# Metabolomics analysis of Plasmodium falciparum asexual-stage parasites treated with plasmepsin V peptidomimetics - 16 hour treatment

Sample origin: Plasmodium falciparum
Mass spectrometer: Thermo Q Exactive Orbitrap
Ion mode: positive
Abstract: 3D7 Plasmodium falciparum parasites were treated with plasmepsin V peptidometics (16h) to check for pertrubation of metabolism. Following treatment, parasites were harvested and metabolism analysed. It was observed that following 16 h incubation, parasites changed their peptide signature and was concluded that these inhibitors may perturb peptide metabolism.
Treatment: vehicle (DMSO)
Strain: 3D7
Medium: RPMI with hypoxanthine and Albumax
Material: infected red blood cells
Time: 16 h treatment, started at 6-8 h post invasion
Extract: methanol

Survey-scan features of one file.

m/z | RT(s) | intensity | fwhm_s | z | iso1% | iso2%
362.742 | 165 | 1.1e5 | 83 | - | - | -
130.966 | 165 | 6.7e4 | 11 | - | - | -
506.873 | 165 | 6.6e4 | 21 | - | - | -
173.080 | 165 | 3.8e4 | 7 | - | - | -
256.059 | 166 | 3.8e4 | 11 | - | - | -
464.834 | 167 | 5.3e4 | 9 | - | - | -
128.937 | 167 | 4.7e4 | 4 | - | - | -
452.358 | 167 | 4.7e4 | 12 | - | - | -
340.190 | 167 | 3.7e4 | 6 | - | - | -
358.892 | 169 | 1.9e5 | 201 | - | - | -
128.962 | 169 | 6.4e4 | 33 | - | - | -
611.865 | 170 | 4.6e4 | 8 | - | - | -
497.306 | 171 | 4.5e4 | 48 | - | - | -
843.802 | 171 | 3.8e4 | 5 | - | - | -
435.854 | 173 | 4.6e4 | 22 | - | - | -
124.087 | 173 | 4.3e4 | 21 | - | - | -
969.273 | 173 | 3.8e4 | 7 | - | - | -
528.854 | 174 | 4.9e4 | 6 | - | - | -
227.199 | 175 | 5.2e4 | 10 | - | - | -
1125.744 | 175 | 4.4e4 | 6 | - | - | -
359.921 | 175 | 3.8e4 | 7 | - | - | -
1083.753 | 176 | 4.2e4 | 16 | - | - | -
212.033 | 176 | 4.1e4 | 8 | - | - | -
1178.730 | 178 | 6.9e4 | 52 | - | - | -
559.855 | 178 | 6.3e4 | 38 | - | - | -
633.347 | 178 | 5.5e4 | 10 | - | - | -
453.276 | 178 | 5.1e4 | 4 | - | - | -
1262.708 | 178 | 4.5e4 | 29 | - | - | -
499.828 | 178 | 4.3e4 | 19 | - | - | -
958.284 | 178 | 4.1e4 | 8 | - | - | -
720.773 | 178 | 4.1e4 | 20 | - | - | -
413.289 | 178 | 3.8e4 | 8 | 2 | 64 | -
537.874 | 179 | 8.8e4 | 32 | - | - | -
948.765 | 180 | 6.0e4 | 21 | - | - | -
1053.759 | 181 | 4.5e4 | 5 | - | - | -
128.963 | 182 | 6.0e4 | 19 | - | - | -
636.792 | 183 | 7.2e4 | 76 | - | - | -
623.827 | 183 | 4.9e4 | 10 | - | - | -
327.008 | 183 | 4.3e4 | 45 | - | - | -
706.338 | 183 | 3.7e4 | 10 | - | - | -
1094.749 | 184 | 1.1e5 | 66 | - | - | -
343.305 | 184 | 6.7e4 | 5 | - | - | -
928.755 | 184 | 4.5e4 | 21 | - | - | -
275.913 | 185 | 5.4e4 | 23 | - | - | -
696.816 | 185 | 5.3e4 | 27 | - | - | -
1114.758 | 187 | 9.2e4 | 209 | - | - | -
801.814 | 187 | 5.1e4 | 16 | - | - | -
759.821 | 187 | 3.7e4 | 7 | - | - | -
698.793 | 188 | 8.0e4 | 83 | - | - | -
780.800 | 188 | 5.6e4 | 10 | - | - | -
527.886 | 190 | 6.7e4 | 115 | - | - | -
1063.747 | 190 | 6.7e4 | 50 | - | - | -
381.903 | 190 | 4.3e4 | 24 | - | - | -
486.836 | 191 | 1.4e5 | 182 | - | - | -
717.830 | 191 | 6.0e4 | 61 | - | - | -
843.302 | 191 | 6.0e4 | 10 | 2 | 68 | -
779.831 | 191 | 4.2e4 | 26 | - | - | -
539.847 | 191 | 4.1e4 | 15 | - | - | -
403.885 | 191 | 3.9e4 | 20 | - | - | -
748.329 | 191 | 3.8e4 | 21 | - | - | -
592.798 | 192 | 7.1e4 | 22 | - | - | -
118.086 | 192 | 7.0e4 | 24 | - | - | -
241.154 | 192 | 4.8e4 | 6 | - | - | -
342.265 | 192 | 3.7e4 | 9 | - | - | -
612.834 | 193 | 5.8e4 | 7 | - | - | -
464.834 | 193 | 5.3e4 | 19 | - | - | -
453.277 | 193 | 4.8e4 | 14 | - | - | -
1074.737 | 194 | 6.0e4 | 51 | - | - | -
790.319 | 195 | 5.0e4 | 15 | - | - | -
464.334 | 196 | 9.1e4 | 17 | - | - | -
319.903 | 197 | 4.9e4 | 26 | - | - | -
832.311 | 197 | 4.5e4 | 5 | - | - | -
592.831 | 198 | 1.1e5 | 44 | - | - | -
885.794 | 198 | 5.8e4 | 42 | - | - | -
1242.700 | 198 | 5.6e4 | 12 | - | - | -
927.283 | 198 | 4.4e4 | 11 | - | - | -
675.338 | 198 | 4.2e4 | 17 | 2 | 64 | -
381.878 | 198 | 4.0e4 | 11 | - | - | -
398.884 | 199 | 8.1e4 | 152 | - | - | -
151.032 | 199 | 5.5e4 | 11 | - | - | -
340.203 | 199 | 3.9e4 | 8 | - | - | -
128.970 | 200 | 7.5e4 | 9 | - | - | -
633.849 | 200 | 6.0e4 | 32 | - | - | -
782.771 | 201 | 5.0e4 | 11 | - | - | -
1200.712 | 201 | 4.0e4 | 20 | - | - | -
239.089 | 202 | 5.5e4 | 120 | - | - | -
128.962 | 202 | 5.2e4 | 14 | - | - | -
717.330 | 202 | 4.1e4 | 13 | - | - | -
698.542 | 202 | 3.7e4 | 9 | - | - | -
1000.276 | 202 | 3.7e4 | 6 | - | - | -
1041.764 | 203 | 7.3e4 | 14 | - | - | -
340.301 | 203 | 5.0e4 | 10 | - | - | -
435.855 | 203 | 4.5e4 | 11 | - | - | -
218.110 | 203 | 4.4e4 | 8 | - | - | -
958.284 | 203 | 4.0e4 | 8 | - | - | -
413.289 | 204 | 4.6e4 | 6 | 2 | 27 | -
1011.764 | 204 | 4.3e4 | 10 | - | - | -
658.773 | 204 | 1.1e5 | 209 | - | - | -
695.849 | 204 | 4.4e4 | 6 | - | - | -
785.472 | 204 | 3.7e4 | 7 | - | - | -
317.172 | 204 | 3.7e4 | 12 | - | - | -
475.873 | 204 | 3.7e4 | 5 | - | - | -
177.091 | 205 | 5.0e4 | 14 | - | - | -
128.943 | 207 | 5.4e4 | 32 | - | - | -
128.938 | 207 | 5.3e4 | 6 | - | - | -
128.973 | 207 | 4.4e4 | 7 | - | - | -
193.143 | 207 | 4.3e4 | 6 | - | - | -
340.190 | 207 | 3.9e4 | 8 | - | - | -
199.169 | 208 | 4.5e4 | 7 | - | - | -
227.152 | 208 | 4.3e4 | 8 | - | - | -
128.935 | 210 | 4.1e4 | 7 | - | - | -
90.393 | 211 | 8.0e4 | 5 | - | - | -
815.479 | 212 | 6.0e4 | 7 | - | - | -
92.836 | 212 | 5.1e4 | 4 | - | - | -
95.167 | 212 | 4.9e4 | 6 | - | - | -
226.180 | 212 | 3.9e4 | 8 | - | - | -
771.512 | 213 | 2.7e5 | 12 | - | - | -
818.585 | 213 | 8.9e4 | 7 | - | - | -
239.139 | 213 | 8.4e4 | 9 | - | - | -
817.496 | 213 | 8.3e4 | 8 | - | - | -
340.331 | 213 | 5.1e4 | 6 | - | - | -
227.214 | 213 | 4.7e4 | 3 | - | - | -
904.500 | 214 | 2.2e5 | 13 | - | - | -
819.512 | 214 | 1.9e5 | 11 | 1 | 78 | -
821.522 | 214 | 1.7e5 | 9 | 1 | 60 | -
787.534 | 214 | 1.7e5 | 4 | - | - | -
984.451 | 214 | 1.4e5 | 10 | 1 | 51 | -
986.465 | 214 | 1.0e5 | 8 | 1 | 71 | -
818.499 | 214 | 7.3e4 | 8 | - | - | -
1026.767 | 214 | 6.9e4 | 6 | - | - | -
791.483 | 214 | 5.9e4 | 8 | - | - | -
602.521 | 214 | 5.7e4 | 8 | - | - | -
741.444 | 214 | 5.5e4 | 6 | - | - | -
95.391 | 214 | 5.4e4 | 8 | - | - | -
743.468 | 214 | 4.9e4 | 5 | - | - | -
906.510 | 215 | 1.3e5 | 11 | - | - | -
876.470 | 215 | 1.2e5 | 7 | 1 | 84 | -
845.525 | 215 | 7.7e4 | 9 | - | - | -
93.284 | 215 | 6.9e4 | 6 | - | - | -
653.544 | 215 | 6.9e4 | 5 | - | - | -
964.480 | 215 | 6.4e4 | 7 | - | - | -
715.507 | 215 | 6.1e4 | 7 | - | - | -
903.570 | 215 | 3.7e4 | 4 | - | - | -
797.526 | 216 | 3.1e5 | 11 | - | - | -
884.533 | 216 | 2.3e5 | 13 | - | - | -
795.509 | 216 | 2.1e5 | 10 | - | - | -
902.486 | 216 | 1.9e5 | 12 | 1 | 88 | -
772.517 | 216 | 1.9e5 | 14 | - | - | -
793.494 | 216 | 1.7e5 | 10 | 1 | 60 | -
1031.805 | 216 | 1.1e5 | 8 | - | - | -
846.525 | 216 | 1.1e5 | 6 | - | - | -
769.487 | 216 | 9.8e4 | 13 | - | - | -
723.491 | 216 | 9.2e4 | 7 | - | - | -
95.167 | 216 | 8.6e4 | 7 | - | - | -
1002.766 | 216 | 7.7e4 | 5 | - | - | -
843.508 | 216 | 7.4e4 | 6 | - | - | -
798.527 | 217 | 3.3e5 | 13 | 1 | 78 | -
796.512 | 217 | 1.9e5 | 10 | - | - | -
747.493 | 217 | 1.6e5 | 11 | 1 | 40 | -
1028.784 | 217 | 1.3e5 | 8 | 1 | 66 | -
92.836 | 217 | 1.3e5 | 6 | - | - | -
905.505 | 217 | 1.3e5 | 10 | - | - | -
90.279 | 217 | 1.2e5 | 13 | - | - | -
383.217 | 217 | 9.9e4 | 9 | - | - | -
828.476 | 217 | 8.7e4 | 6 | - | - | -
598.486 | 217 | 8.6e4 | 8 | - | - | -
719.460 | 217 | 8.2e4 | 9 | - | - | -
642.410 | 217 | 7.7e4 | 4 | - | - | -
652.395 | 217 | 7.3e4 | 6 | - | - | -
841.498 | 217 | 5.2e4 | 12 | - | - | -
612.504 | 217 | 4.4e4 | 5 | - | - | -
87.727 | 217 | 3.7e4 | 5 | - | - | -
854.488 | 218 | 2.9e5 | 15 | 1 | 55 | -
806.491 | 218 | 1.8e5 | 18 | - | - | -
369.351 | 218 | 1.8e5 | 9 | 1 | 28 | -
1030.779 | 218 | 1.7e5 | 102 | - | - | -
93.173 | 218 | 1.6e5 | 9 | - | - | -
770.497 | 218 | 1.5e5 | 7 | - | - | -
604.360 | 218 | 1.3e5 | 6 | - | - | -
907.523 | 218 | 1.3e5 | 11 | - | - | -
87.839 | 218 | 1.2e5 | 8 | - | - | -
963.470 | 218 | 1.2e5 | 14 | - | - | -
598.385 | 218 | 1.1e5 | 4 | - | - | -
586.350 | 218 | 9.8e4 | 5 | - | - | -
331.756 | 218 | 9.7e4 | 9 | - | - | -
179.106 | 218 | 9.7e4 | 4 | - | - | -
90.506 | 218 | 9.5e4 | 7 | - | - | -
624.501 | 218 | 9.1e4 | 9 | - | - | -
90.058 | 218 | 9.0e4 | 10 | - | - | -
93.060 | 218 | 8.7e4 | 12 | - | - | -
616.397 | 218 | 5.4e4 | 7 | - | - | -
93.397 | 218 | 5.2e4 | 9 | - | - | -
862.553 | 219 | 4.4e5 | 12 | 1 | 48 | 18
692.520 | 219 | 3.6e5 | 12 | 1 | 43 | -
577.516 | 219 | 3.4e5 | 15 | - | - | -
881.507 | 219 | 2.9e5 | 16 | - | - | -
603.531 | 219 | 2.8e5 | 11 | 1 | 45 | -
90.394 | 219 | 2.7e5 | 11 | - | - | -
605.546 | 219 | 2.7e5 | 13 | 1 | 46 | -
887.558 | 219 | 2.4e5 | 9 | 1 | 57 | -
92.725 | 219 | 2.3e5 | 9 | - | - | -
882.602 | 219 | 2.3e5 | 11 | - | - | -
785.513 | 219 | 2.3e5 | 9 | - | - | -
880.586 | 219 | 2.1e5 | 9 | 1 | 55 | -
830.493 | 219 | 1.6e5 | 10 | 1 | 49 | -
697.475 | 219 | 1.3e5 | 10 | - | - | -
695.458 | 219 | 1.0e5 | 6 | - | - | -
842.502 | 219 | 1.0e5 | 9 | - | - | -
1046.449 | 219 | 9.8e4 | 10 | - | - | -
629.548 | 219 | 9.5e4 | 5 | - | - | -
773.521 | 219 | 8.8e4 | 9 | - | - | -
93.284 | 219 | 6.2e4 | 5 | - | - | -
625.513 | 219 | 5.0e4 | 11 | - | - | -
960.450 | 219 | 4.3e4 | 11 | - | - | -
87.951 | 219 | 4.2e4 | 6 | - | - | -
578.521 | 220 | 2.2e5 | 6 | - | - | -
885.541 | 220 | 2.0e5 | 10 | 1 | 78 | -
854.568 | 220 | 2.0e5 | 6 | 1 | 52 | -
92.949 | 220 | 1.9e5 | 11 | - | - | -
627.532 | 220 | 1.5e5 | 10 | - | - | -
575.502 | 220 | 1.4e5 | 6 | - | - | -
638.417 | 220 | 1.4e5 | 6 | - | - | -
852.544 | 220 | 1.3e5 | 8 | - | - | -
588.366 | 220 | 1.3e5 | 6 | - | - | -
827.560 | 220 | 1.2e5 | 10 | - | - | -
844.521 | 220 | 1.2e5 | 7 | - | - | -
614.380 | 220 | 1.2e5 | 6 | - | - | -
931.523 | 220 | 1.1e5 | 9 | 1 | 80 | -
409.330 | 220 | 1.1e5 | 6 | - | - | -
371.162 | 220 | 9.9e4 | 6 | - | - | -
87.615 | 220 | 8.8e4 | 8 | - | - | -
560.335 | 220 | 4.6e4 | 5 | - | - | -
679.569 | 220 | 3.9e4 | 9 | - | - | -
909.543 | 220 | 3.3e5 | 10 | 1 | 60 | 27
962.469 | 220 | 2.6e5 | 11 | - | - | -
313.273 | 220 | 1.7e5 | 5 | - | - | -
574.387 | 220 | 1.5e5 | 5 | - | - | -
902.571 | 220 | 1.2e5 | 9 | - | - | -
656.523 | 220 | 1.2e5 | 6 | - | - | -
777.556 | 221 | 3.1e5 | 8 | - | - | -
608.524 | 221 | 2.4e5 | 7 | - | - | -
620.597 | 221 | 2.3e5 | 10 | - | - | -
546.355 | 221 | 2.0e5 | 11 | - | - | -
684.553 | 221 | 1.9e5 | 8 | - | - | -
590.381 | 221 | 1.6e5 | 6 | - | - | -
749.526 | 221 | 1.6e5 | 6 | - | - | -
601.518 | 221 | 1.4e5 | 12 | - | - | -
876.554 | 221 | 1.3e5 | 7 | 1 | 72 | -
664.583 | 222 | 3.6e5 | 5 | 1 | 39 | -
339.288 | 222 | 3.4e5 | 5 | - | - | -
641.509 | 222 | 3.2e5 | 6 | 1 | 25 | -
697.363 | 222 | 2.5e5 | 5 | - | - | -
584.524 | 222 | 2.3e5 | 5 | - | - | -
645.541 | 222 | 2.3e5 | 6 | - | - | -
647.458 | 222 | 2.2e5 | 7 | - | - | -
952.805 | 222 | 2.2e5 | 10 | - | - | -
933.776 | 222 | 2.0e5 | 12 | - | - | -
90.177 | 222 | 1.3e5 | 5 | - | - | -
639.494 | 222 | 1.1e5 | 8 | - | - | -
643.526 | 223 | 4.5e5 | 7 | 1 | 38 | -
774.537 | 223 | 4.3e5 | 11 | 1 | 37 | -
87.511 | 223 | 4.2e5 | 6 | - | - | -
688.583 | 223 | 3.6e5 | 8 | - | - | -
562.349 | 223 | 2.4e5 | 8 | - | - | -
615.494 | 223 | 2.3e5 | 4 | - | - | -
626.570 | 223 | 1.1e5 | 4 | - | - | -
89.617 | 223 | 9.6e4 | 7 | - | - | -
538.519 | 224 | 4.3e5 | 6 | 1 | 48 | -
647.615 | 224 | 3.0e5 | 7 | - | - | -
665.510 | 224 | 2.9e5 | 5 | - | - | -
86.727 | 224 | 1.4e5 | 6 | - | - | -
89.953 | 224 | 1.0e5 | 6 | - | - | -
828.547 | 225 | 3.3e5 | 12 | - | - | -
839.630 | 225 | 3.0e5 | 11 | - | - | -
536.165 | 225 | 2.5e5 | 5 | - | - | -
610.182 | 225 | 2.4e5 | 9 | - | - | -
92.044 | 226 | 8.3e4 | 7 | - | - | -
90.178 | 227 | 2.7e5 | 6 | - | - | -
453.844 | 227 | 1.6e5 | 6 | - | - | -
87.847 | 227 | 1.1e5 | 9 | - | - | -
728.558 | 228 | 3.9e5 | 15 | - | - | -
89.618 | 228 | 2.8e5 | 9 | - | - | -
809.645 | 228 | 1.9e5 | 6 | - | - | -
447.383 | 228 | 1.7e5 | 12 | - | - | -
92.957 | 228 | 1.2e5 | 9 | - | - | -
87.063 | 229 | 4.6e5 | 21 | - | - | -
770.606 | 229 | 4.2e5 | 9 | - | - | -
190.144 | 229 | 3.9e5 | 17 | - | - | -
748.521 | 229 | 3.4e5 | 14 | - | - | -
89.954 | 229 | 2.8e5 | 13 | - | - | -
89.730 | 229 | 1.1e5 | 11 | - | - | -
92.733 | 229 | 1.1e5 | 8 | - | - | -
760.724 | 230 | 3.9e5 | 6 | - | - | -
820.540 | 230 | 3.2e5 | 7 | - | - | -
86.949 | 230 | 1.7e5 | 16 | - | - | -
86.839 | 230 | 1.0e5 | 8 | - | - | -
86.727 | 231 | 3.1e5 | 6 | - | - | -
90.290 | 231 | 1.5e5 | 15 | - | - | -
87.287 | 231 | 4.1e5 | 10 | - | - | -
90.178 | 231 | 2.6e5 | 10 | - | - | -
797.625 | 231 | 1.5e5 | 10 | - | - | -
128.949 | 231 | 1.3e5 | 10 | - | - | -
189.892 | 231 | 1.2e5 | 13 | - | - | -
184.067 | 232 | 1.7e5 | 39 | - | - | -
749.525 | 232 | 1.5e5 | 5 | - | - | -
798.598 | 233 | 4.3e5 | 17 | - | - | -
769.602 | 233 | 3.6e5 | 9 | - | - | -
90.409 | 233 | 2.4e5 | 9 | - | - | -
184.074 | 233 | 1.6e5 | 18 | - | - | -
799.667 | 234 | 3.7e5 | 25 | - | - | -
89.842 | 235 | 4.2e5 | 10 | - | - | -
726.542 | 235 | 3.1e5 | 16 | - | - | -
771.573 | 236 | 4.2e5 | 4 | - | - | -
636.701 | 236 | 3.8e5 | 6 | - | - | -
729.584 | 237 | 3.7e5 | 5 | - | - | -
669.920 | 238 | 4.0e5 | 6 | - | - | -
706.589 | 238 | 3.6e5 | 7 | - | - | -
211.109 | 238 | 3.4e5 | 6 | - | - | -
780.110 | 238 | 3.2e5 | 8 | - | - | -
757.616 | 238 | 1.5e5 | 5 | - | - | -
724.955 | 239 | 4.5e5 | 4 | - | - | -
711.445 | 239 | 4.3e5 | 10 | - | - | -
646.629 | 239 | 4.2e5 | 9 | - | - | -
90.520 | 239 | 1.4e5 | 11 | - | - | -
710.002 | 240 | 4.5e5 | 8 | - | - | -
708.441 | 240 | 4.2e5 | 5 | - | - | -
749.582 | 240 | 4.2e5 | 27 | - | - | -
763.920 | 240 | 3.9e5 | 12 | - | - | -
700.105 | 240 | 3.6e5 | 9 | - | - | -
646.740 | 240 | 3.4e5 | 7 | - | - | -
714.323 | 241 | 4.2e5 | 4 | - | - | -
631.954 | 241 | 3.9e5 | 11 | - | - | -
666.530 | 241 | 3.5e5 | 9 | - | - | -
614.487 | 242 | 4.2e5 | 8 | - | - | -
813.377 | 242 | 4.0e5 | 12 | - | - | -
813.130 | 242 | 3.9e5 | 6 | - | - | -
614.886 | 242 | 3.8e5 | 5 | - | - | -
774.480 | 242 | 3.4e5 | 6 | - | - | -
680.331 | 242 | 4.3e5 | 7 | - | - | -
700.659 | 242 | 4.1e5 | 10 | - | - | -
725.121 | 242 | 3.7e5 | 6 | - | - | -
818.637 | 243 | 4.6e5 | 9 | - | - | -
715.003 | 243 | 4.2e5 | 20 | - | - | -
715.648 | 243 | 4.0e5 | 11 | - | - | -
268.175 | 243 | 3.8e5 | 13 | - | - | -
644.132 | 243 | 3.8e5 | 14 | - | - | -
758.097 | 243 | 3.8e5 | 16 | - | - | -
685.985 | 243 | 3.6e5 | 18 | - | - | -
631.843 | 243 | 3.6e5 | 9 | - | - | -
763.854 | 243 | 3.6e5 | 9 | - | - | -
626.951 | 243 | 3.5e5 | 6 | - | - | -
769.231 | 243 | 3.4e5 | 6 | - | - | -
686.429 | 244 | 4.6e5 | 15 | - | - | -
644.587 | 244 | 4.2e5 | 11 | - | - | -
641.849 | 244 | 3.3e5 | 18 | - | - | -
807.633 | 244 | 3.3e5 | 13 | - | - | -
697.934 | 244 | 3.2e5 | 11 | - | - | -
730.706 | 244 | 2.9e5 | 18 | - | - | -
785.864 | 245 | 4.1e5 | 11 | - | - | -
824.012 | 245 | 4.1e5 | 14 | - | - | -
686.555 | 246 | 3.4e5 | 6 | - | - | -
732.609 | 246 | 3.4e5 | 40 | - | - | -
736.085 | 246 | 3.3e5 | 7 | - | - | -
694.234 | 247 | 4.6e5 | 9 | - | - | -
749.359 | 247 | 4.5e5 | 16 | - | - | -
698.436 | 247 | 4.2e5 | 11 | - | - | -
768.812 | 247 | 3.9e5 | 14 | - | - | -
802.375 | 247 | 3.5e5 | 8 | - | - | -
791.242 | 247 | 3.5e5 | 7 | - | - | -
749.133 | 247 | 3.4e5 | 22 | - | - | -
702.440 | 248 | 4.5e5 | 14 | - | - | -
733.461 | 248 | 4.1e5 | 5 | - | - | -
794.607 | 248 | 4.0e5 | 18 | - | - | -
752.720 | 248 | 3.8e5 | 7 | - | - | -
680.826 | 248 | 3.7e5 | 7 | - | - | -
636.801 | 249 | 4.6e5 | 6 | - | - | -
802.124 | 249 | 4.5e5 | 7 | - | - | -
846.150 | 249 | 4.4e5 | 8 | - | - | -
619.091 | 249 | 4.3e5 | 6 | - | - | -
653.413 | 249 | 4.2e5 | 5 | - | - | -
835.395 | 249 | 4.0e5 | 8 | - | - | -
664.236 | 249 | 3.6e5 | 12 | - | - | -
851.778 | 249 | 3.5e5 | 11 | - | - | -
768.978 | 249 | 3.1e5 | 13 | - | - | -
1078.330 | 249 | 3.0e5 | 8 | - | - | -
768.922 | 249 | 2.8e5 | 5 | - | - | -
280.263 | 249 | 2.6e5 | 15 | - | - | -
744.462 | 250 | 3.6e5 | 6 | - | - | -
724.953 | 251 | 4.4e5 | 7 | - | - | -
774.481 | 251 | 3.5e5 | 7 | - | - | -
741.461 | 251 | 3.1e5 | 6 | - | - | -
360.323 | 251 | 2.9e5 | 12 | - | - | -
741.587 | 251 | 2.7e5 | 6 | - | - | -
680.331 | 252 | 4.3e5 | 6 | - | - | -
614.487 | 252 | 3.7e5 | 5 | - | - | -
622.405 | 252 | 3.7e5 | 8 | - | - | -
707.143 | 252 | 3.5e5 | 7 | - | - | -
654.611 | 252 | 3.0e5 | 6 | - | - | -
801.680 | 252 | 2.5e5 | 16 | - | - | -
706.587 | 253 | 4.6e5 | 6 | - | - | -
